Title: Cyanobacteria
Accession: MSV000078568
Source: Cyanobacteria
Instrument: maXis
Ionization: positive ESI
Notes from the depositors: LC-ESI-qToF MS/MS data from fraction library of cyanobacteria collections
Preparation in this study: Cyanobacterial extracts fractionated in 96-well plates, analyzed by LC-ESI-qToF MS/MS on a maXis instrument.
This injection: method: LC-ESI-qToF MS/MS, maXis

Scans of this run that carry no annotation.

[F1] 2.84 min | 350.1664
strong (>30%): 110.9746 119.0508 149.0380 152.9884 155.0951 160.0885 169.9960 176.0263 180.1209 181.1004 191.0883 194.9338 197.0538 219.0670 224.0995 229.0748 233.0402 238.0364 255.1166 258.1034 264.1033 270.1198 272.0856 285.2726 332.1670 334.1570 336.1643 348.1593

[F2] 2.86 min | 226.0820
strong (>30%): 208.0791
medium (5-30%): 152.0528 153.0608 154.0674 165.0591 180.0826 196.0788 209.0827 210.0922 211.0967
weak (<5%): 113.0257 121.1004 125.0229 137.0608 138.0340 139.0529 142.0821 156.0469 163.1392 164.0534 166.0764 170.0607 175.0428 194.8391 195.9963 204.0903 207.1463 224.1183

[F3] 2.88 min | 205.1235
strong (>30%): 143.0866 178.1189
medium (5-30%): 105.0643 111.1046 118.0714 126.0373 129.0691 141.9850 151.0722 157.1064 159.1166 161.0088 161.0943 162.9691 163.0682 163.1139 168.0454 171.1081 176.1557 176.9833 179.1227 180.9872 185.1279 190.0472 202.7679

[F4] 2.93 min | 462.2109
strong (>30%): 97.0053 105.0686 139.0437 202.1204 209.1189 220.1170 252.0684 274.0424 289.1187 314.1434 350.1376 446.2589 460.2114
medium (5-30%): 119.0857 143.0732 186.0824 189.1104 225.1653 227.0706 256.1095 275.1206 284.7253 300.1651 346.1913 361.1558 376.2154 416.2866 448.2547

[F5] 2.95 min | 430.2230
strong (>30%): 152.0505 153.0576 219.0656 239.0664 341.1758 359.1802 360.1846 366.1514 382.2350 391.2162 392.2060 409.2191 427.2377 428.2379
medium (5-30%): 123.0442 131.0892 219.1150 234.1080 252.0825 276.0613 278.8598 322.1864 345.1630 376.2131 392.0741 410.1142 427.1859 428.1112

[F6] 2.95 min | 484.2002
strong (>30%): 152.0529 208.0805 224.1076 390.2437 418.2053 450.1773 452.1880 468.1909 482.1971
medium (5-30%): 97.0132 121.0649 140.0543 154.0672 169.0525 178.0647 185.1364 197.0998 206.0628 206.0942 220.0740 222.1322 270.0856 388.2306 391.2049 464.2421 466.2035 469.2069 470.1995

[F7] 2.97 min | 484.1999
strong (>30%): 153.0587 168.0476 182.0660 208.0790 292.1356 450.1768 452.1911 468.1949 482.2019
medium (5-30%): 133.0606 152.0518 166.0697 178.0722 180.0480 189.1270 195.0677 196.1056 206.0971 207.1011 224.1125 234.1006 272.0736 319.1400 372.2011 386.2154 388.1906 432.2137 466.2356

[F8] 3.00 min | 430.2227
strong (>30%): 428.2189
medium (5-30%): 126.0176 137.0332 158.0759 168.0947 180.0491 182.0626 196.0565 209.0759 211.1440 213.0741 220.0873 224.0910 268.0963 271.1209 297.1591 301.1812 347.1697 356.1572 359.1840 360.1729 388.7204 391.2157 409.2197 409.2463 410.1683 410.2169 427.2439

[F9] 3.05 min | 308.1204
strong (>30%): 290.1208
medium (5-30%): 66.9480 95.0479 109.0631 119.0844 127.0765 135.0860 137.0272 138.0345 142.9997 147.0833 152.0231 152.0538 152.9618 155.0658 166.0296 177.0538 178.0709 205.0987 217.0519 217.0871 232.0788 245.1040 250.1140 272.1099 287.2565 291.1240 306.1163

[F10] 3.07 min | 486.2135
strong (>30%): 117.0921 143.0845 164.0509 168.0465 173.1320 176.1113 180.0546 180.0830 181.0945 197.0543 208.0762 220.0792 232.1113 234.1318 254.0867 308.1267 320.1683 356.1340 372.2321 374.1860 390.2444 452.2293 454.2228 466.2364 467.2715 468.1998 470.2087 484.2144

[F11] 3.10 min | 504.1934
strong (>30%): 145.1035 149.0955 153.0587 155.0831 166.0308 168.0470 178.0685 180.0477 184.0415 188.1486 195.0713 232.0757 238.0891 248.0567 257.1905 270.1188 308.1242 340.1536 405.2224 439.2294 446.1961 484.1582 484.2215 485.1999 486.1978 502.1927 502.2110 502.2475

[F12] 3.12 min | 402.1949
strong (>30%): 142.0666 152.0541 224.1103 239.1279 268.1348 356.2014 370.1790 388.1878 388.2298
medium (5-30%): 58.9597 107.0452 145.0964 149.0419 163.1091 179.1051 185.0443 204.0843 225.1586 232.0862 236.0701 272.1559 303.1100 317.1415 346.6581 354.2125 386.1621 386.2185 400.2107
